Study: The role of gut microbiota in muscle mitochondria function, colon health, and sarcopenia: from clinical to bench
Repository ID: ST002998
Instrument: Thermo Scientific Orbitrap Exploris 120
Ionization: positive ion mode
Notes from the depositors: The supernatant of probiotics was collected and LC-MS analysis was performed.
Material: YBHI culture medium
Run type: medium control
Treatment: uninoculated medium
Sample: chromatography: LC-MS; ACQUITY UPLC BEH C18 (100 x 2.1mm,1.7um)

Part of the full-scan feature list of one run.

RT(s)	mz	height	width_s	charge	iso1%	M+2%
107	209.1	2.9e7	4	1	10	-
107	102.1	1.2e7	16	-	-	-
107	362.2	1.2e7	5	1	20	-
107	292.1	3.5e7	4	1	15	-
108	511.3	8.4e6	4	1	32	5
108	536.3	5.2e6	4	1	26	-
109	197.1	1.2e7	4	1	10	-
109	350.2	6.9e6	4	1	20	-
109	424.2	4.2e6	3	1	25	-
110	265.2	1.6e8	4	1	14	1
111	245.2	4.9e8	5	1	13	1
111	263.1	2.2e8	3	1	11	-
111	112.1	6.0e6	4	-	-	-
111	195.1	4.6e6	3	-	-	-
111	86.1	4.1e6	5	1	11	-
111	301.1	6.3e7	5	1	15	2
112	115.1	1.7e8	5	1	5	-
112	70.1	8.9e6	5	-	-	-
113	318.2	4.4e7	5	1	16	2
113	251.1	1.8e7	4	1	10	-
113	390.2	1.1e7	3	1	19	-
113	504.3	9.0e6	3	1	29	-
114	336.1	8.3e6	4	1	16	-
115	330.2	4.7e7	4	1	17	-
115	281.1	1.2e7	3	1	9	8
115	200.1	5.5e6	5	1	11	-
115	380.2	5.3e6	6	1	16	-
115	84.1	4.4e6	41	-	-	-
116	329.1	4.1e7	3	-	-	-
116	314.2	2.7e7	5	1	15	-
117	231.2	1.7e8	2	-	-	-
117	316.2	1.8e7	5	1	16	-
117	356.2	1.0e7	3	1	17	-
118	209.1	1.9e8	3	1	12	1
118	544.4	7.2e6	3	1	31	-
118	586.4	5.9e6	3	1	26	-
119	620.4	4.4e6	3	1	32	-
119	350.2	4.3e6	4	-	-	-
119	231.2	1.3e9	4	1	12	1
119	376.2	3.4e7	15	1	21	-
119	86.1	1.6e7	3	1	6	-
119	253.2	4.5e6	5	-	-	-
119	394.2	4.2e6	7	1	24	16
119	461.3	4.1e6	4	1	22	21
120	441.3	4.8e6	8	-	-	-
121	304.2	2.5e7	3	1	17	-
121	336.2	1.4e7	3	1	18	-
121	657.4	6.8e6	3	1	36	-
122	249.1	5.2e7	2	1	16	7
123	427.3	1.2e7	5	1	22	-
123	540.4	6.1e6	3	1	28	-
123	449.2	4.1e6	5	1	19	-
123	356.2	1.4e7	3	1	17	-
123	213.1	4.0e6	4	1	9	-
125	328.2	2.7e7	4	1	16	-
125	366.2	7.1e6	5	1	21	-
125	316.2	5.8e6	3	1	14	-
125	346.2	1.5e7	7	1	16	-
126	475.3	4.7e6	8	1	28	-
126	374.2	4.5e6	3	1	22	-
127	330.2	4.6e6	3	-	-	-
127	129.1	2.2e7	4	1	7	-
128	295.2	3.6e7	4	1	18	2
128	419.2	3.5e7	3	1	20	4
128	302.2	2.6e7	5	1	14	-
128	237.1	2.4e7	3	1	13	18
128	563.2	7.1e6	3	1	27	6
129	308.2	1.6e7	4	1	15	-
129	137.0	1.3e7	4	-	-	-
129	636.3	1.3e7	3	1	41	8
129	269.1	6.8e6	4	1	11	10
130	427.3	5.4e7	4	1	23	3
130	322.2	1.9e7	3	1	17	-
130	505.3	1.9e7	5	1	29	6
130	449.3	5.2e6	5	1	24	-
131	267.1	1.6e7	3	1	15	-
131	580.3	5.9e6	3	1	33	6
131	217.2	1.1e8	3	1	11	-
131	558.3	6.5e7	4	1	33	6
131	277.1	6.0e6	3	-	-	-
131	627.4	4.1e6	3	-	-	-
132	320.2	7.3e6	3	1	12	-
133	342.2	2.1e7	21	-	-	-
133	316.2	9.4e6	5	1	20	-
133	195.1	7.1e6	3	1	9	-
133	124.0	6.2e6	3	-	-	-
133	479.3	6.0e6	3	-	-	-
134	121.1	7.4e7	4	1	7	-
134	411.3	6.1e7	5	1	22	-
134	548.3	4.4e7	3	1	32	6
134	138.1	3.5e7	4	1	9	-
134	409.2	1.0e7	4	-	-	-
134	404.1	6.0e6	3	-	-	-
134	564.3	5.1e6	3	1	34	-
134	213.1	4.4e6	5	-	-	-
135	239.1	7.6e6	4	1	10	20
135	491.3	6.7e7	5	1	28	5
135	288.2	2.2e7	5	1	16	-
135	215.1	1.7e7	3	1	11	-
135	552.4	6.1e6	14	1	38	-
136	513.3	6.8e6	6	1	28	4
136	229.2	4.1e6	5	-	-	-
137	332.2	5.9e7	4	1	16	-
137	473.3	3.4e7	4	1	27	-
137	281.1	1.8e7	6	1	14	4
137	663.4	4.2e6	3	1	35	11
137	243.1	1.5e7	3	1	12	-
137	485.3	9.5e6	3	1	23	-
137	308.2	5.2e6	3	1	18	24
138	267.1	1.5e7	3	1	13	-
138	316.1	1.2e7	3	1	17	-
138	152.1	9.7e6	3	-	-	-
138	747.4	8.1e6	3	1	43	10
138	343.2	4.1e6	15	-	-	-
140	911.5	2.1e7	5	1	56	15
140	433.2	1.9e7	4	1	24	4
140	123.1	7.2e6	4	-	-	-
141	203.1	1.4e8	3	1	9	-
141	889.5	5.5e7	5	1	53	16
141	530.3	7.5e6	3	1	30	-
141	560.3	5.2e6	3	1	22	-
141	360.2	4.3e6	15	1	19	-
142	233.1	7.5e7	4	1	11	-
142	237.1	2.9e7	4	1	13	-
142	86.1	9.8e6	4	-	-	-
143	223.1	2.5e7	3	1	11	-
143	261.1	6.0e6	3	1	14	-
143	288.2	2.1e7	5	1	15	-
143	318.2	1.4e7	8	1	16	-
143	636.3	1.4e7	5	1	35	9
143	253.1	7.4e6	4	1	14	-
143	314.2	7.1e6	3	1	15	-
145	263.1	6.6e7	5	1	15	1
145	302.2	9.8e6	8	1	13	-
145	487.2	4.1e6	3	1	18	-
146	221.1	7.5e6	5	1	9	-
146	602.3	4.7e6	3	1	33	8
147	393.2	5.0e6	7	1	19	11
148	457.2	7.8e6	3	1	20	-
148	461.2	2.5e7	5	1	23	9
148	293.2	2.0e7	4	1	16	2
150	328.2	5.6e7	8	1	17	2
150	229.2	3.3e7	4	1	13	-
150	216.1	5.1e6	5	-	-	-
150	199.1	4.2e6	5	1	7	-
150	431.2	8.7e6	5	1	20	-
150	655.4	8.4e6	3	1	34	5
150	276.1	5.5e6	3	-	-	-
150	747.4	4.5e6	5	1	44	12
150	845.5	4.0e6	3	1	49	20
151	712.5	2.3e7	3	1	38	9
151	613.4	7.0e6	5	1	36	-
151	649.3	4.3e6	9	1	33	-
152	385.2	1.7e8	4	1	19	3
152	769.5	6.6e7	3	1	43	10
152	225.1	3.4e7	3	1	9	-
152	407.2	9.6e6	4	1	20	-
152	253.1	9.4e6	4	1	15	-
152	791.5	8.6e6	3	1	43	-
152	233.1	3.2e7	4	1	11	-
152	302.1	1.1e7	4	1	16	-
152	215.1	4.5e6	5	-	-	-
153	127.1	9.0e6	11	1	5	8
153	109.1	7.1e6	3	1	8	-
153	99.1	5.9e6	5	1	5	-
154	627.3	6.1e7	7	1	38	8
154	288.2	6.2e6	5	-	-	-
154	715.4	4.6e6	4	1	51	-
154	516.3	4.5e6	3	1	22	-
154	790.4	4.5e6	7	-	-	-
156	393.2	4.9e6	4	1	18	-
156	399.3	1.6e7	6	1	22	-
156	513.3	9.8e6	4	1	29	-
156	253.1	9.3e6	3	1	15	-
156	678.4	5.7e6	4	1	31	-
156	742.4	4.5e6	3	1	45	-
157	166.1	7.1e8	3	1	11	-
157	120.1	1.6e8	3	1	8	-
157	255.2	2.4e7	4	1	14	-
157	251.1	1.2e7	3	-	-	-
157	382.2	1.0e7	3	1	19	-
157	289.2	1.0e7	4	-	-	-
157	304.2	9.8e6	3	1	14	-
157	149.1	7.7e6	3	1	10	-
157	417.2	5.1e6	9	1	22	-
157	290.2	4.6e6	4	-	-	-
157	509.3	4.3e6	3	1	24	-
158	188.1	9.0e7	2	-	-	-
158	74.1	6.0e6	3	-	-	-
158	292.1	4.1e6	3	-	-	-
158	569.3	4.0e6	3	1	24	-
159	203.1	7.4e7	3	1	8	-
160	188.1	3.7e8	2	-	-	-
160	205.1	2.4e8	3	1	12	-
160	189.1	1.2e8	3	1	8	-
160	130.1	4.2e7	3	-	-	-
160	700.4	2.6e7	3	1	41	12
160	112.1	7.6e6	3	-	-	-
160	70.1	7.1e6	3	-	-	-
160	146.1	6.5e6	3	-	-	-
160	232.2	5.5e6	3	-	-	-
160	159.1	4.5e6	3	-	-	-
160	132.1	6.1e8	3	1	7	-
160	86.1	2.3e8	3	1	5	-
160	219.1	1.1e8	4	1	9	-
160	496.3	7.7e7	3	1	26	4
160	215.1	3.3e7	3	1	10	-
160	284.1	2.8e7	3	1	12	11
160	518.3	1.6e7	3	1	25	-
160	684.4	1.3e7	3	1	36	-
160	283.1	1.2e7	3	-	-	-
160	714.4	1.1e7	3	1	37	-
160	152.1	1.1e7	3	-	-	-
160	479.3	1.0e7	3	1	27	-
160	345.2	9.3e6	3	1	14	-
160	625.4	8.7e6	3	1	31	-
160	439.3	8.2e6	12	1	25	7
160	534.2	5.4e6	3	1	28	-
160	429.3	5.0e6	7	1	18	-
160	306.1	4.0e6	3	-	-	-
161	689.4	2.5e7	6	1	38	10
161	294.1	2.4e7	3	1	15	-
161	223.1	1.2e7	3	-	-	-
161	359.2	9.2e6	3	1	19	-
161	274.2	6.3e6	5	1	14	-
161	243.1	6.1e6	3	-	-	-
162	562.3	3.5e7	5	1	26	6
162	334.2	1.2e7	3	1	15	-
162	765.5	7.8e6	3	1	31	9
162	260.2	5.5e6	3	-	-	-
162	584.3	5.3e6	3	1	26	-
163	104.1	1.3e8	5	1	5	-
163	229.2	9.2e7	3	1	13	-
163	252.1	9.6e6	3	-	-	-
164	235.2	2.9e7	3	-	-	-
164	330.1	1.2e7	3	1	12	-
165	118.1	3.1e8	3	1	5	-
165	221.2	7.3e7	3	1	11	-
165	352.2	6.5e6	3	-	-	-
166	235.2	1.9e8	3	1	11	-
166	257.1	7.0e6	3	-	-	-
166	387.3	7.2e6	3	1	16	-
166	246.2	6.0e6	3	-	-	-
167	86.1	1.3e8	3	1	5	-
167	247.2	2.7e7	5	1	12	-
167	252.1	6.2e6	3	-	-	-
167	263.1	4.3e6	3	-	-	-
168	132.1	3.0e8	3	1	7	-
168	397.2	1.5e7	4	1	22	-
168	647.4	8.7e6	4	1	36	-
168	528.3	8.6e6	3	-	-	-
168	203.1	4.3e6	3	-	-	-
168	552.3	7.3e6	4	-	-	-
168	619.3	5.9e6	3	1	31	-
169	530.3	1.3e8	4	1	30	6
169	270.2	7.7e6	5	1	13	-
169	368.2	6.3e6	3	1	20	-
169	553.3	4.7e6	8	1	28	-
170	279.1	1.1e7	6	-	-	-
170	711.4	4.0e6	4	1	35	-
171	242.2	2.3e7	3	1	12	-
171	266.1	9.8e6	3	-	-	-
171	330.2	6.2e6	4	-	-	-
171	237.1	6.1e6	3	-	-	-
172	652.4	2.8e8	3	1	37	8
172	189.1	5.7e7	3	1	9	-
172	674.4	5.4e7	4	1	33	8
172	72.5	1.2e7	3	-	-	-
172	690.4	8.8e6	4	1	40	13
172	320.2	5.2e6	5	1	17	-
172	253.1	4.9e6	3	-	-	-
172	456.3	4.9e6	6	1	26	-
172	239.1	4.8e6	3	-	-	-
172	781.5	4.7e6	4	1	40	-
172	769.5	4.1e6	4	1	45	12
172	72.6	4.1e6	3	-	-	-
172	150.1	1.9e8	3	1	5	5
172	133.0	3.1e7	3	1	5	5
172	805.4	2.9e7	3	1	40	12
172	241.2	7.2e6	3	-	-	-
172	518.3	6.5e6	4	-	-	-
172	130.1	6.3e6	11	-	-	-
173	601.3	4.4e6	4	-	-	-
174	138.1	1.9e7	3	1	7	-
174	304.2	5.5e6	3	1	19	-
174	576.3	2.0e7	12	1	31	6
174	442.3	9.7e6	5	1	22	-
174	411.3	9.0e6	3	1	20	-
175	1100.6	2.7e7	3	1	68	23
175	175.1	1.9e7	3	1	8	-
175	1122.6	4.8e6	3	1	69	-
175	331.2	4.0e6	3	1	15	-
176	215.1	1.1e8	3	1	12	1
176	470.3	2.4e7	5	1	24	-
176	295.2	5.6e6	3	1	15	6
177	260.2	1.4e8	2	1	11	1
177	205.1	1.8e7	5	-	-	-
177	519.3	6.6e6	3	1	24	-
177	486.3	5.4e6	7	1	25	-
177	282.1	4.3e6	3	-	-	-
177	380.2	4.0e6	3	-	-	-
177	290.2	4.0e6	5	1	16	-
178	256.2	2.0e7	3	-	-	-
178	286.2	7.1e6	5	1	15	-
178	631.3	6.3e6	3	1	33	7
178	354.2	4.4e6	3	1	16	-
179	376.2	6.2e6	3	1	24	-
180	366.2	2.9e8	3	1	19	2
180	246.1	6.0e7	5	1	11	-
180	731.4	7.9e6	3	1	40	-
180	276.2	6.1e6	3	1	18	-
180	753.4	5.4e6	3	1	43	14
181	269.2	1.5e8	3	1	13	1
181	706.3	1.4e7	3	1	30	11
181	392.2	9.8e6	3	1	20	-
181	617.3	9.5e6	3	1	28	8
181	698.4	7.7e6	5	1	37	-
181	723.4	5.3e6	3	1	37	-
181	316.2	4.5e6	3	1	18	-
181	387.2	4.2e6	5	-	-	-
182	118.1	2.1e8	4	1	5	-
182	254.2	1.5e8	2	-	-	-
182	72.1	9.2e7	3	1	5	-
183	254.2	6.6e8	2	1	11	-
183	182.1	8.6e7	3	1	10	-
183	165.1	2.1e7	3	-	-	-
183	229.2	1.2e7	3	1	10	-
183	310.1	7.4e6	3	1	16	-
183	736.4	6.2e6	3	-	-	-
183	348.1	6.1e6	2	-	-	-
183	136.1	5.7e6	3	-	-	-
183	245.1	5.0e6	2	-	-	-
183	371.2	5.0e6	3	1	16	-
183	425.2	4.9e6	3	-	-	-
183	614.3	4.5e6	5	-	-	-
183	265.1	4.1e6	3	-	-	-
184	206.0	1.3e7	3	-	-	-
185	194.0	6.1e6	5	-	-	-
185	251.0	5.4e6	2	-	-	-
186	136.9	8.0e7	5	1	2	15
187	332.9	7.8e7	4	1	7	30
187	234.9	6.6e7	4	1	4	22
187	192.0	3.7e7	3	1	5	-
187	528.8	2.9e7	4	1	11	-
187	626.8	2.8e7	3	1	15	-
187	116.1	2.0e7	4	1	6	-
187	430.9	1.8e7	4	1	9	-
187	628.8	1.4e7	3	1	12	25
187	530.8	1.2e7	4	1	12	18
187	387.9	1.1e7	3	1	9	-
187	724.8	8.3e6	3	1	17	-
187	681.9	7.5e6	3	1	17	-
187	583.9	7.1e6	3	1	15	-
187	432.9	6.2e6	4	1	10	15
187	290.0	6.0e6	3	-	-	-
187	485.9	5.7e6	3	1	16	-
187	726.8	5.5e6	3	1	15	25
187	822.8	5.0e6	3	1	22	-
188	176.9	1.2e7	5	-	-	-
189	196.0	5.9e6	3	1	20	-
189	94.9	4.2e6	6	-	-	-
190	158.1	6.7e6	4	1	8	-
190	228.2	4.4e6	5	-	-	-
191	508.2	4.3e7	3	1	27	5
191	466.2	4.1e7	3	1	20	7
191	254.2	3.5e7	3	-	-	-
191	428.2	2.6e7	3	1	20	-
191	347.2	1.7e7	3	1	15	-
191	546.2	9.6e6	3	1	25	9
191	385.1	6.2e6	3	1	15	-
191	673.3	4.9e6	3	-	-	-
192	674.4	4.9e7	4	1	38	8
192	712.3	4.2e7	4	1	37	13
192	1124.6	1.2e7	4	1	66	23
192	303.2	1.2e7	3	1	11	5
192	1162.6	6.3e6	5	1	64	30
192	341.1	5.3e6	3	-	-	-
193	751.4	1.7e7	5	1	42	10
193	525.3	6.0e6	4	1	28	5
193	221.1	4.5e6	3	1	9	-
194	254.2	1.2e8	3	1	11	1
194	161.1	1.1e7	3	1	6	-
194	563.2	4.2e6	5	1	23	-
194	191.1	1.1e7	3	1	6	-
195	482.2	1.2e7	5	1	23	8
195	300.1	4.4e6	3	1	10	-
196	262.1	6.6e6	3	1	9	3
196	306.0	5.7e6	3	1	11	-
196	226.2	3.2e7	2	1	22	-
196	555.2	2.3e7	3	1	32	6
196	444.2	2.0e7	4	1	20	4
196	346.1	1.2e7	3	-	-	-
196	414.2	4.5e6	4	1	21	-
196	148.0	4.2e6	4	-	-	-
197	758.4	1.2e8	3	1	44	11
197	796.4	6.4e7	3	1	7	17
197	797.4	2.8e7	3	1	6	10
197	491.2	2.0e7	3	1	27	5
197	326.2	6.2e6	4	1	14	-
197	780.4	5.4e6	3	1	36	-
